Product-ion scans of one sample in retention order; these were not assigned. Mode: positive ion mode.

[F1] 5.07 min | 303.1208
152.0576,4
167.1072,6
171.1315,5
173.1156,5
204.1681,7
233.0796,6
239.2039,6
249.1590,12
283.2269,6
303.1210,100

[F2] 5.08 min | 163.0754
106.0297,12
163.0744,100

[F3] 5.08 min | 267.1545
107.0812,7
162.0978,4
172.0930,13
189.1070,5
245.0484,5
249.2209,7
251.1129,5
265.1283,9
267.1571,100

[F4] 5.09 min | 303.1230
95.0865,10
149.0604,7
171.0663,6
173.1047,6
230.0727,7
234.0868,6
250.1862,10
257.0668,5
258.1102,3
267.1061,8
268.1965,7
271.1030,4
303.1196,100

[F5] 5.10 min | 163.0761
105.0313,26
163.0764,100

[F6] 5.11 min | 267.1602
107.0841,12
183.1162,7
191.1454,12
209.1129,15
223.1926,10
227.2049,8
231.0546,9
248.2503,9
249.1355,7
251.2124,7
267.1604,100

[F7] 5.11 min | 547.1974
127.1139,2
164.1206,2
175.1126,2
209.1135,3
233.0765,16
245.1428,4
245.1640,2
257.1578,2
289.1593,3
293.1722,3
308.1417,2
324.2161,2
334.2470,2
335.1805,2
336.9529,2
337.0200,3
337.1049,100
337.3214,2
338.1036,12
339.1166,6
339.1722,2
343.1969,2
344.2197,2
366.1576,3
385.2283,5
417.2676,2
433.2531,2
471.2466,3
481.2074,2
516.7952,3
544.2723,3
545.3098,8
545.3530,9

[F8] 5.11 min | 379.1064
124.0904,90
158.9733,56
200.0649,32
200.8201,32
220.0859,100
228.1999,60
236.1588,26
248.9739,81
257.1580,34
261.0373,63
305.1751,73
333.1849,47
333.2142,84
333.2433,81
335.1695,98
338.2385,68
342.2953,69
345.2260,53
347.7112,24
355.1920,37
361.2195,84
361.2507,81
361.2932,74
376.2142,56
377.2180,79
377.2585,44
377.3147,42

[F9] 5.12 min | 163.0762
105.0318,16
163.0759,100

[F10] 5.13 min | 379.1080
151.9286,35
163.0979,35
175.0397,41
181.0347,23
193.0860,28
195.0791,28
195.1134,28
211.0359,30
221.0851,24
233.1525,43
249.1436,57
279.1502,14
287.1644,25
311.1205,100
331.2195,29
333.2080,19
361.2094,29
363.2006,47
363.2516,35
377.1886,57
377.2283,91

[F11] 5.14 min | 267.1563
125.0901,8
135.0769,12
153.1229,12
165.0905,16
195.1022,17
197.0107,9
209.0980,4
247.2376,9
249.1878,15
250.1863,10
265.2594,10
267.1562,100

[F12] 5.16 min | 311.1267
95.0460,6
95.0877,9
99.0420,6
105.0389,8
111.0490,5
141.0795,4
142.9404,9
150.1055,6
151.0700,5
155.1075,9
183.0712,4
189.0992,5
189.1744,4
223.0293,4
224.1245,6
227.0950,5
256.1833,3
257.0676,4
273.1784,4
277.1859,6
277.2231,13
281.2145,4
291.1799,3
292.1149,5
292.3321,9
292.8421,4
293.2174,17
294.2039,3
294.2201,4
295.2138,10
309.1242,3
309.2027,11
309.2375,7
311.1267,100

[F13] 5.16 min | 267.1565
109.0912,8
139.0751,8
155.0963,11
169.0453,8
196.9272,8
205.1869,9
209.0103,10
230.1020,12
249.1568,13
250.1449,5
250.1586,7
251.1925,8
251.2150,6
254.1823,4
263.0433,4
267.1534,100

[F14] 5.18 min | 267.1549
135.1151,29
160.9953,21
161.1297,28
209.1693,18
231.1902,12
244.0848,20
249.0789,22
250.1533,26
251.1964,10
265.1777,19
267.1557,100

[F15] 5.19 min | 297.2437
75.0344,10
93.0725,25
95.0841,40
97.1016,17
109.0727,20
109.1009,18
123.0440,25
154.0934,17
155.0911,18
160.1218,13
163.1082,21
165.1166,12
167.1111,16
178.9927,17
193.1179,19
195.1048,13
209.1458,11
233.2185,6
257.2582,14
261.2196,17
261.2413,16
269.1587,14
272.8343,21
277.1901,18
278.2263,14
279.1011,19
279.1991,11
279.2387,100
279.3087,11
280.2409,19
281.2378,20
287.1518,11
295.1541,13
295.1811,27
295.2291,19

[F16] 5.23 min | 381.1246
136.1185,14
149.0647,45
150.0650,28
171.1098,41
177.0626,42
195.0141,50
227.1418,49
233.1956,38
243.0376,50
243.1027,42
245.0456,50
247.1338,38
261.1145,28
274.2314,17
311.1306,52
318.1940,49
323.2224,44
325.1480,17
331.2134,32
337.0394,45
356.1809,25
361.1782,46
363.3170,29
364.2233,48
379.1923,34
379.2500,100

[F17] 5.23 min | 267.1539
165.1280,11
173.0774,9
183.1452,8
203.1222,11
209.1157,6
240.9784,4
249.2280,9
251.1732,10
265.1437,6
265.2583,7
267.1559,100

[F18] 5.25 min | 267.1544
83.0832,7
127.1122,8
131.0889,7
139.1470,8
140.1381,4
161.1291,8
165.0896,7
173.1164,9
180.0484,5
198.2136,7
198.9706,9
206.9935,9
231.0806,10
265.1471,3
265.1700,9
267.1581,100

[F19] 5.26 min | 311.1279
93.0698,13
95.0795,13
97.1072,11
107.0808,14
121.1033,16
127.1054,14
135.1160,15
157.1003,14
167.0811,21
173.1142,10
179.1417,19
181.2008,13
183.1333,13
189.1262,17
195.1341,10
213.0197,15
227.1722,14
231.2085,13
237.1325,27
243.1804,13
248.9153,11
256.0892,25
275.2089,13
277.1512,10
277.2100,15
284.2217,16
286.1815,12
291.1984,23
293.2149,19
294.2065,13
295.2250,100
309.0716,9
309.1279,10
309.2002,10
309.2427,21
311.1294,48

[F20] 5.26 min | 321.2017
145.0865,2
161.0551,10
185.1426,8
193.0216,6
199.1358,19
207.1096,6
247.1321,5
247.2182,6
259.1555,14
263.0860,9
279.1607,5
281.1391,4
305.1743,7
306.1760,7
319.1491,6
321.2015,100

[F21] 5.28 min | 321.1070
145.0849,43
157.0870,94
171.0740,62
171.1316,65
173.0819,46
173.1020,77
187.1052,58
199.1483,81
240.2152,62
247.1028,57
267.0380,77
273.2362,71
281.1372,81
285.1423,55
285.2001,80
287.1591,39
287.1897,100
303.1636,54
304.2589,26
305.1559,90
319.1465,41
319.1842,93

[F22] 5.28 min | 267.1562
97.0627,5
124.1226,7
125.1339,4
137.1279,5
163.0743,9
175.0819,6
215.0137,6
249.1390,5
251.1437,6
258.9464,8
265.1686,9
265.1812,9
265.2505,10
267.1593,100

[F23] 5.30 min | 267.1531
169.0436,10
197.9872,15
225.1158,15
242.0795,15
249.1718,13
251.1544,16
265.0651,14
265.1612,16
265.1773,19
267.1529,100

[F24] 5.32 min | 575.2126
189.0905,5
227.1088,7
233.0872,4
252.0310,4
261.0380,6
261.1057,86
262.0794,4
262.1172,10
277.2118,4
293.1165,4
313.2555,5
336.9169,4
337.0386,9
337.1004,100
338.1057,20
339.0997,11
343.1903,5
349.2037,4
363.1072,5
364.9294,5
365.1331,65
365.1934,6
365.2336,5
366.1079,16
366.1418,10
367.2165,5
385.1689,9
415.2289,8
457.2421,4
519.3013,4
528.3190,5
555.2950,9
555.3339,4
556.3141,4
557.3441,4
573.3466,7

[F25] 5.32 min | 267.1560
107.0545,13
119.0835,11
155.1366,14
161.1234,12
171.1132,3
173.1017,13
177.1703,14
215.0245,12
223.1992,15
263.1727,3
265.1464,11
267.1570,100

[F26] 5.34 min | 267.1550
89.0651,59
97.0984,57
125.0910,100
133.0812,68
151.0950,19
191.0858,45
251.1664,57
251.1976,64
265.1708,68

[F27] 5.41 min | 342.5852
93.0723,7
105.0038,7
105.0348,61
106.0367,8
107.0390,10
107.0908,6
149.0593,56
150.0277,6
153.1037,9
157.0878,5
163.0030,7
163.0411,13
163.0757,100
164.0330,6
164.0764,17
165.0782,6
183.9674,5
193.0808,6
194.9721,6
212.9593,7
213.0218,7
220.9845,5
231.2048,6
236.9868,7
238.9973,8
266.9782,6
280.2505,6
281.0425,5
283.0312,40
284.0093,7
284.0349,9
297.1582,6
299.1619,10
307.2234,5
324.2197,7
330.7953,7

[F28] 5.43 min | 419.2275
104.0687,10
113.0217,11
122.9924,13
127.0550,8
141.0197,14
149.0671,17
158.1051,8
159.0225,27
167.0665,9
168.9528,10
169.0131,65
170.0146,11
182.0485,11
187.0246,98
203.1459,9
215.0186,100
216.0174,9
216.9193,10
225.0719,16
233.9704,7
243.0732,17
263.1046,11
271.0797,85
272.0879,21
279.1873,8
286.2224,10
289.0846,10
299.1290,11
300.1353,15
321.2633,10
327.1429,23
345.1489,15
401.2037,9
402.2731,8
403.2080,8
417.2537,12

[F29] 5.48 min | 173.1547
89.0611,56
111.0757,100
131.1003,69

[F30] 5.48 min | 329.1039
107.0885,12
123.1154,16
125.0906,10
133.1028,7
143.0731,4
149.0613,100
150.0559,10
163.0464,7
163.1470,8
165.0939,10
169.1200,11
173.1053,8
184.0646,2
185.0789,3
197.0050,15
203.1159,8
207.0456,10
223.0997,8
225.1555,10
257.1026,6
261.0959,7
265.2413,5
268.2626,5
271.2238,7
277.2122,11
285.1505,12
295.2313,8
296.2340,9
309.0424,8
310.2162,6
310.2468,7
312.2416,6
327.2137,5
327.2544,8

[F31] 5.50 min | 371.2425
97.1041,8
105.0251,4
107.0831,3
111.0894,3
125.0965,5
126.0933,4
128.0789,3
135.0829,1
149.0682,4
159.1137,3
163.0738,4
171.1058,4
172.1270,1
173.0777,2
189.1106,11
190.0925,4
193.0245,1
197.0158,3
208.8447,1
227.0590,4
227.1269,7
238.1401,2
241.1927,2
244.1269,3
245.0696,2
247.0861,2
263.0499,3
269.1381,3
294.1788,3
307.2137,2
320.1002,1
335.1619,2
353.2014,4
355.1480,2
369.2587,12
371.2385,100

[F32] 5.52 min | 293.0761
97.0965,4
149.0572,33
179.1048,7
193.1288,5
205.1598,3
215.0284,6
220.0300,4
223.1382,7
249.1010,4
277.1803,5
291.2011,7
293.0788,100

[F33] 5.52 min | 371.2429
97.0791,5
97.1004,12
107.0814,7
121.0892,4
125.1028,10
127.0947,6
127.1171,9
135.0824,5
141.0918,7
149.0567,2
160.9966,5
172.0112,4
179.1390,6
189.1132,21
199.1077,4
205.0816,4
227.1265,10
228.1348,4
229.1668,5
265.2227,5
279.9510,2
289.0780,3
329.2396,4
332.8267,3
339.2002,7
353.2197,2
354.2526,4
369.1775,6
369.2128,7
369.2752,6
371.2453,100

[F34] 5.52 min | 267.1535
95.9237,13
109.1064,50
148.1185,27
149.0756,26
149.0978,21
167.1438,43
175.1524,42
193.1973,42
211.1304,37
225.0744,28
249.1509,100
249.1798,67
251.1905,45
260.1062,61
260.2150,15
265.1454,39

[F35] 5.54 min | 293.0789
105.0350,6
119.0863,6
123.0744,8
133.0891,7
149.0626,19
150.0640,5
163.1506,2
179.1336,5
209.0978,5
223.1459,11
259.1923,7
274.1608,8
277.1810,6
277.2177,8
291.1820,5
293.0787,100

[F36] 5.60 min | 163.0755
91.0559,11
105.0341,12
106.0359,9
163.0721,100

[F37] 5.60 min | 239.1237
95.0897,12
105.0138,7
105.0342,18
106.0378,13
115.1189,11
117.0912,3
137.1077,11
137.1212,9
163.0507,26
163.0780,100
163.9672,3
164.0697,12
193.1705,8
197.0706,9
203.1833,7
204.1897,8
215.0038,7
215.0253,6
221.1574,6
221.1876,12

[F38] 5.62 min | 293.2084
151.0808,13
156.1357,11
161.1327,18
163.1241,16
179.1414,13
209.1233,22
219.2098,15
224.0955,14
247.2104,23
248.0030,14
263.0722,14
270.0394,17
271.1027,17
277.0727,7
277.1785,13
277.2180,14
291.1871,36
293.2053,100

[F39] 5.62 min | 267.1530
95.0864,11
161.0867,12
165.1305,8
169.0906,7
169.1099,9
173.0968,10
223.1097,7
231.2150,9
248.2620,7
249.1520,18
251.2052,14
265.1196,12
265.1502,11
267.1518,100

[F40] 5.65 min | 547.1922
109.0220,2
129.0917,3
161.0838,3
201.1445,2
233.0756,19
234.0863,2
245.1272,2
253.1282,2
253.1741,2
267.1269,3
275.1849,2
279.2365,3
311.1842,2
337.1018,100
337.2323,4
338.0912,19
339.0870,4
545.1898,9
545.2913,3
545.3596,16

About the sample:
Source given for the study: environmental samples
MS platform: maXis
Sample: setting: temperate forest facility; treatment: cadaver decomposition; material: soil swab near human cadaver; method: reverse phase C18, positive ESI, maXis II
Project: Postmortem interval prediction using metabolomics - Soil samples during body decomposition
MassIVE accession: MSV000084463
